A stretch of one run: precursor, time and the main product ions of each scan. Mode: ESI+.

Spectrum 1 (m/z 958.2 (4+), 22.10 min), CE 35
dominant, > 50 % | 898.2 / 908.0 / 921.4 / 925.4 / 942.3 / 1228.9 / 1233.3 / 1234.2 / 1238.7 / 1239.6
intermediate, 10–50 % | 917.1 / 930.9 / 1173.7 / 1222.7

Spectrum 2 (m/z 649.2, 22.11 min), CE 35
dominant, > 50 % | 225.0 / 301.1 / 349.3 / 446.8 / 587.4 / 621.5
intermediate, 10–50 % | 261.1 / 386.8 / 467.2 / 518.3 / 547.5 / 584.3

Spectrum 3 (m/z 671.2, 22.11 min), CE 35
dominant, > 50 % | 347.1 / 495.2
intermediate, 10–50 % | 451.2
minor, ≤ 10 % | 389.3 / 509.0 / 627.0

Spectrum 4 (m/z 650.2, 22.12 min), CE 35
dominant, > 50 % | 474.3 / 618.3
intermediate, 10–50 % | 216.1 / 288.8 / 305.5 / 430.2 / 452.4 / 483.5 / 516.4 / 546.6 / 575.3 / 598.3 / 632.3 / 638.1

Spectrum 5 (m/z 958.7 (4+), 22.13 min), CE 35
dominant, > 50 % | 925.8 / 938.0 / 1208.5 / 1222.8 / 1228.7 / 1234.2
intermediate, 10–50 % | 890.2 / 897.3 / 935.7 / 1190.7 / 1213.7 / 1221.6 / 1239.2 / 1240.0

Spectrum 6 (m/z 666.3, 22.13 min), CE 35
dominant, > 50 % | 486.3 / 591.3 / 612.9 / 647.2 / 652.2
intermediate, 10–50 % | 211.7 / 228.1 / 505.1 / 536.9 / 543.2 / 545.1 / 592.5 / 607.3 / 648.5

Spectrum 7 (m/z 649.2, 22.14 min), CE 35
dominant, > 50 % | 507.2 / 631.1
intermediate, 10–50 % | 258.1 / 306.1 / 310.3 / 360.3 / 457.3 / 490.0 / 527.7 / 551.0 / 558.9 / 573.1 / 578.0 / 605.4

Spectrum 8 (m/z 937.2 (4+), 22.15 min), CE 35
dominant, > 50 % | 904.3 / 1171.7 / 1199.8 / 1200.6 / 1211.1 / 1216.5
intermediate, 10–50 % | 880.5 / 897.3 / 916.9 / 1116.1 / 1123.9 / 1143.3 / 1178.9 / 1188.7

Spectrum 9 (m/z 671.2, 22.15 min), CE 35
dominant, > 50 % | 347.1
intermediate, 10–50 % | 495.2
minor, ≤ 10 % | 451.3 / 492.2 / 494.6 / 508.8 / 639.8

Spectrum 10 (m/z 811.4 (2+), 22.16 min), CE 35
dominant, > 50 % | 680.1 / 736.7
intermediate, 10–50 % | 666.0 / 681.0 / 722.6 / 1164.5 / 1165.5
minor, ≤ 10 % | 727.7 / 788.1 / 793.5 / 1065.3 / 1066.4 / 1221.5 / 1222.5

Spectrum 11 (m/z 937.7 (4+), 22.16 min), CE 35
dominant, > 50 % | 889.6 / 900.3 / 901.9 / 904.2 / 905.0 / 918.8 / 1141.7 / 1191.7 / 1194.8 / 1200.2 / 1205.6 / 1210.7 / 1211.6 / 1216.7

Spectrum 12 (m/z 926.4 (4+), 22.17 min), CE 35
dominant, > 50 % | 1185.6 / 1196.7
intermediate, 10–50 % | 870.3 / 893.7 / 901.9 / 907.9 / 1083.9 / 1125.0 / 1147.4 / 1173.5 / 1179.9 / 1183.1 / 1197.5 / 1202.3

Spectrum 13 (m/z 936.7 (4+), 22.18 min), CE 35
dominant, > 50 % | 895.9 / 900.0 / 904.8 / 908.5 / 1156.0 / 1200.3 / 1201.1 / 1210.4 / 1211.0 / 1211.7
intermediate, 10–50 % | 909.3 / 920.9 / 1098.4 / 1168.3

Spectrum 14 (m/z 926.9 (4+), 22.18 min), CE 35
dominant, > 50 % | 898.0 / 1185.5 / 1197.4
intermediate, 10–50 % | 910.5 / 1101.8 / 1148.3 / 1154.0 / 1183.0 / 1186.5 / 1190.6 / 1191.5 / 1196.6 / 1202.7 / 1205.2

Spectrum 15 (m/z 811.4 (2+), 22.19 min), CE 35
dominant, > 50 % | 736.5
intermediate, 10–50 % | 666.1 / 679.8 / 680.5 / 722.6 / 737.4 / 788.1 / 1164.4 / 1165.4 / 1222.5
minor, ≤ 10 % | 793.2 / 1065.4 / 1066.3 / 1221.4

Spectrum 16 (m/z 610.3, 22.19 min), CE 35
dominant, > 50 % | 397.2 / 448.2
intermediate, 10–50 % | 195.1 / 365.2 / 368.2 / 398.2 / 436.2 / 449.2 / 577.2
minor, ≤ 10 % | 174.2 / 224.2 / 236.2 / 366.2 / 578.2

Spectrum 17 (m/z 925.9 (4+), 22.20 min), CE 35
dominant, > 50 % | 890.7 / 891.4 / 894.1 / 897.7 / 901.5 / 1183.0 / 1185.4 / 1196.6 / 1197.2 / 1202.1
intermediate, 10–50 % | 886.0 / 1086.4 / 1124.9 / 1141.3

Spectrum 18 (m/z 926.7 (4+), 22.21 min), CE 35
dominant, > 50 % | 897.7 / 1185.9 / 1196.5 / 1197.5
intermediate, 10–50 % | 889.5 / 893.4 / 1119.3 / 1141.6 / 1152.9 / 1153.7 / 1179.7 / 1183.8 / 1186.5 / 1191.0

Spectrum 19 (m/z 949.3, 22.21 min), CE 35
dominant, > 50 % | 347.2 / 389.2
intermediate, 10–50 % | 309.2 / 425.2 / 479.2 / 592.6 / 628.5 / 739.4 / 849.1 / 880.6 / 898.1 / 905.3 / 931.5 / 932.2

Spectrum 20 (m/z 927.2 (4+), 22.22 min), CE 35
dominant, > 50 % | 1197.2
intermediate, 10–50 % | 889.7 / 891.2 / 893.2 / 894.1 / 1112.9 / 1116.1 / 1147.5 / 1154.3 / 1186.4 / 1191.2 / 1192.2 / 1198.2 / 1202.4

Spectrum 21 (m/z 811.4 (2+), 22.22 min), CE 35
dominant, > 50 % | 680.1 / 736.6
intermediate, 10–50 % | 666.1 / 681.0 / 722.6 / 737.4 / 788.2 / 1164.5 / 1165.4 / 1222.5
minor, ≤ 10 % | 793.6 / 1065.4 / 1066.4 / 1221.5

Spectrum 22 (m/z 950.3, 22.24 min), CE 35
dominant, > 50 % | 389.3 / 479.2 / 562.2 / 706.2 / 810.8 / 875.0
intermediate, 10–50 % | 571.4 / 625.4 / 641.3 / 787.1 / 797.7 / 800.0 / 877.0 / 891.4

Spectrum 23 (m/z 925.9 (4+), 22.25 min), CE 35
dominant, > 50 % | 889.3 / 890.4 / 897.6 / 908.1 / 1166.7 / 1173.7 / 1185.6 / 1186.3 / 1196.8 / 1202.2
intermediate, 10–50 % | 893.7 / 902.2 / 1121.5 / 1177.6

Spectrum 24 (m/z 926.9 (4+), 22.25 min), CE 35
dominant, > 50 % | 898.2 / 1185.7 / 1186.6 / 1196.7 / 1197.8 / 1202.4
intermediate, 10–50 % | 875.7 / 889.8 / 897.4 / 1137.7 / 1153.6 / 1154.4 / 1157.7 / 1183.4

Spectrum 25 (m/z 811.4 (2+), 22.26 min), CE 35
dominant, > 50 % | 736.6
intermediate, 10–50 % | 666.1 / 679.8 / 680.5 / 722.6 / 737.4 / 788.1 / 1164.5 / 1165.5 / 1221.5
minor, ≤ 10 % | 793.5 / 1065.4 / 1066.5 / 1222.5

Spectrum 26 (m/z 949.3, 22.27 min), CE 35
dominant, > 50 % | 347.2 / 479.3
intermediate, 10–50 % | 331.2 / 389.2 / 592.6 / 641.1 / 655.1 / 816.9 / 931.3
minor, ≤ 10 % | 631.1 / 737.7 / 828.3 / 850.7 / 912.9

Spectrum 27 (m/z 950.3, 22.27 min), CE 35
dominant, > 50 % | 390.3 / 479.5 / 757.4 / 868.4 / 932.2
intermediate, 10–50 % | 348.5 / 389.1 / 594.4 / 612.1 / 700.7 / 769.0 / 770.1 / 852.0 / 933.1

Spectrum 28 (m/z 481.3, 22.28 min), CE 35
dominant, > 50 % | 371.3 / 445.1
intermediate, 10–50 % | 303.2 / 427.3 / 463.2

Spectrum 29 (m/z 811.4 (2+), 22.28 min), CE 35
dominant, > 50 % | 680.0 / 736.5
intermediate, 10–50 % | 666.4 / 681.0 / 722.6 / 737.4 / 1164.4 / 1165.4 / 1221.5
minor, ≤ 10 % | 665.8 / 788.5 / 793.1 / 1065.4 / 1222.5

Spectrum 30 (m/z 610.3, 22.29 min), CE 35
dominant, > 50 % | 397.2 / 448.2
intermediate, 10–50 % | 195.2 / 236.1 / 365.2 / 368.2 / 398.2 / 436.1 / 449.2 / 577.2
minor, ≤ 10 % | 174.2 / 366.2 / 369.3 / 578.3

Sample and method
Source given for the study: Spinacia oleracea
Mass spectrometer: LTQ-FT (Thermo Fisher Scientific)
Run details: treatment: UV cut film; cultivar: Kurohaminstarland; organism: Spinacia oleracea; tissue: leaf
